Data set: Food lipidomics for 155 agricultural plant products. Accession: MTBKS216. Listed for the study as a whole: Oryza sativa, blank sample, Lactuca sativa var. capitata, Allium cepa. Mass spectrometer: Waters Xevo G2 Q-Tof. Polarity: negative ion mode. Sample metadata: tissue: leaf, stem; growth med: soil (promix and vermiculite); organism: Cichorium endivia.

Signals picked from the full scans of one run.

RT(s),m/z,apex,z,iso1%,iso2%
128,695.454,2.5e2,-,-,-
128,123.060,2.4e2,-,-,-
128,210.950,2.1e2,-,-,-
128,819.494,1.9e2,-,-,-
129,669.455,1.6e2,-,-,-
129,673.255,5.1e2,-,-,-
129,695.470,4.7e2,-,-,-
129,187.947,2.0e2,-,-,-
129,630.358,1.9e2,-,-,-
130,656.137,4.9e2,-,-,-
130,593.230,3.4e2,-,-,-
130,199.807,1.9e2,-,-,-
130,109.039,3.2e2,-,-,-
131,550.348,6.9e2,-,-,-
131,130.046,3.3e2,-,-,-
131,821.430,4.4e2,-,-,-
131,322.715,2.1e2,-,-,-
131,144.878,1.6e2,-,-,-
131,750.428,1.5e2,-,-,-
131,219.848,6.1e2,-,-,-
131,553.320,3.0e2,-,-,-
132,612.394,6.3e2,-,-,-
132,563.349,3.0e2,-,-,-
132,882.483,2.4e2,-,-,-
132,123.057,2.1e2,-,-,-
132,675.387,2.9e2,-,-,-
132,401.086,2.9e2,-,-,-
132,749.437,2.4e2,-,-,-
132,672.474,2.1e2,-,-,-
132,741.427,1.9e2,-,-,-
133,546.139,4.3e2,-,-,-
133,751.435,3.1e2,-,-,-
133,551.360,2.8e2,-,-,-
133,871.494,1.8e2,-,-,-
133,510.160,5.9e2,-,-,-
133,512.164,3.1e2,-,-,-
133,752.428,1.6e2,-,-,-
134,257.820,3.7e2,-,-,-
134,162.841,2.8e2,-,-,-
134,195.812,6.8e2,-,-,-
134,162.837,1.9e2,-,-,-
135,867.505,2.5e2,-,-,-
135,669.455,2.4e2,-,-,-
135,631.393,2.3e2,-,-,-
135,142.882,1.8e2,-,-,-
135,160.842,3.2e2,-,-,-
135,693.442,4.1e2,-,-,-
135,106.044,3.4e2,-,-,-
135,741.438,3.0e2,-,-,-
135,478.135,2.4e2,-,-,-
136,662.427,2.2e2,-,-,-
136,158.977,4.3e2,-,-,-
136,695.469,3.3e2,-,-,-
136,320.719,2.0e2,-,-,-
136,174.955,1.8e2,-,-,-
136,219.846,6.8e2,-,-,-
136,255.823,6.6e2,-,-,-
136,144.882,2.6e2,-,-,-
137,142.878,2.7e2,-,-,-
137,199.803,7.2e2,-,-,-
137,100.932,3.5e2,-,-,-
137,162.841,2.0e2,-,-,-
137,1013.589,1.9e2,-,-,-
137,261.897,2.0e2,-,-,-
138,672.474,2.8e2,-,-,-
138,109.040,6.0e2,-,-,-
138,832.308,1.8e2,-,-,-
138,697.481,1.5e2,-,-,-
139,756.453,2.5e2,-,-,-
139,257.818,2.4e2,-,-,-
139,817.463,1.9e2,-,-,-
140,806.421,3.1e2,-,-,-
140,696.475,2.0e2,-,-,-
140,793.480,1.9e2,-,-,-
140,160.847,2.8e2,-,-,-
140,493.288,1.6e2,-,-,-
141,867.423,6.2e2,1,54,-
141,792.461,4.0e2,-,-,-
141,868.279,2.3e2,-,-,-
141,676.422,5.8e2,1,60,-
141,199.804,5.5e2,-,-,-
142,221.842,5.5e2,-,-,-
142,799.487,2.2e2,-,-,-
142,158.976,4.4e2,-,-,-
142,688.420,3.2e2,-,-,-
142,1014.582,3.1e2,-,-,-
142,162.843,2.6e2,-,-,-
142,672.478,2.5e2,-,-,-
142,669.445,1.7e2,-,-,-
142,109.043,5.8e2,-,-,-
142,767.452,3.0e2,-,-,-
142,869.429,1.6e2,-,-,-
142,197.810,6.4e2,-,-,-
143,660.433,3.4e2,-,-,-
143,1013.572,3.1e2,-,-,-
143,669.454,2.1e2,-,-,-
143,221.845,5.4e2,-,-,-
143,469.327,2.7e2,-,-,-
143,967.572,2.4e2,-,-,-
144,755.423,5.8e2,-,-,-
144,659.422,5.3e2,-,-,-
144,607.401,4.6e2,-,-,-
144,257.820,3.7e2,-,-,-
144,851.489,3.4e2,-,-,-
144,130.045,2.2e2,-,-,-
144,800.486,5.0e2,-,-,-
144,854.476,4.9e2,-,-,-
144,719.445,4.7e2,-,-,-
144,774.463,3.6e2,-,-,-
144,610.379,1.9e2,-,-,-
145,255.825,2.4e2,-,-,-
145,671.463,4.6e2,-,-,-
145,320.718,2.4e2,-,-,-
145,635.392,7.4e2,-,-,-
145,868.502,2.2e2,-,-,-
145,869.484,3.6e2,-,-,-
145,662.408,3.0e2,-,-,-
145,638.397,1.7e2,-,-,-
146,672.485,4.0e2,-,-,-
146,199.806,3.7e2,-,-,-
146,799.486,7.0e2,-,-,-
146,696.472,5.0e2,-,-,-
146,707.448,2.4e2,-,-,-
146,100.932,7.0e2,-,-,-
146,160.840,2.4e2,-,-,-
146,695.465,2.2e2,-,-,-
146,144.879,2.0e2,-,-,-
147,197.809,4.8e2,-,-,-
147,638.438,3.0e2,-,-,-
147,855.475,3.0e2,-,-,-
147,717.435,4.6e2,-,-,-
147,101.936,2.2e2,-,-,-
147,195.811,5.5e2,-,-,-
148,694.456,2.5e2,-,-,-
148,672.475,1.9e2,-,-,-
148,788.514,2.6e2,-,-,-
148,852.502,3.6e2,-,-,-
148,144.882,2.7e2,-,-,-
149,257.819,3.3e2,-,-,-
149,1147.326,1.8e2,-,-,-
149,748.470,3.7e2,-,-,-
149,762.251,2.4e2,-,-,-
149,219.845,6.7e2,-,-,-
149,691.435,3.0e2,1,37,-
149,740.481,2.0e2,-,-,-
149,137.011,1.6e2,-,-,-
150,635.391,6.2e2,-,-,-
150,893.511,3.4e2,-,-,-
150,610.373,1.9e2,-,-,-
151,868.499,3.3e2,-,-,-
151,399.311,3.7e2,-,-,-
151,669.451,3.6e2,-,-,-
151,606.384,1.8e2,-,-,-
151,219.842,6.6e2,-,-,-
151,123.056,1.8e2,-,-,-
151,162.841,1.7e2,-,-,-
151,846.387,1.5e2,-,-,-
152,842.491,3.8e2,-,-,-
152,762.242,2.3e2,1,55,-
152,637.398,6.3e2,-,-,-
152,653.415,5.0e2,-,-,-
152,605.374,4.2e2,-,-,-
152,853.514,3.2e2,-,-,-
152,647.439,2.4e2,-,-,-
152,158.976,5.0e2,-,-,-
152,137.010,3.9e2,-,-,-
152,847.497,3.3e2,-,-,-
152,843.468,2.8e2,-,-,-
152,758.460,1.5e2,-,-,-
152,664.421,5.8e2,-,-,-
152,485.309,2.8e2,-,-,-
152,663.421,2.8e2,-,-,-
152,672.480,1.8e2,-,-,-
152,107.025,1.8e2,-,-,-
153,693.464,3.3e2,-,-,-
153,806.509,1.8e2,-,-,-
153,455.343,2.4e2,-,-,-
153,638.390,1.6e2,-,-,-
154,671.466,6.0e2,-,-,-
154,841.493,5.7e2,-,-,-
155,586.150,2.8e2,-,-,-
155,180.841,5.8e2,-,-,-
155,636.416,4.9e2,-,-,-
155,750.451,4.1e2,-,-,-
155,523.338,3.0e2,-,-,-
156,546.204,6.6e2,-,-,-
156,852.518,6.5e2,-,-,-
156,796.484,3.6e2,1,45,-
156,980.497,3.6e2,-,-,-
156,573.232,2.8e2,-,-,-
156,594.146,2.7e2,-,-,-
156,547.219,7.1e2,-,-,-
156,903.479,4.8e2,-,-,-
156,938.540,4.4e2,1,45,-
156,614.249,4.3e2,-,-,-
156,867.509,2.8e2,-,-,-
156,946.547,2.4e2,-,-,-
156,553.183,2.4e2,-,-,-
156,569.188,2.2e2,-,-,-
157,528.234,4.4e2,-,-,-
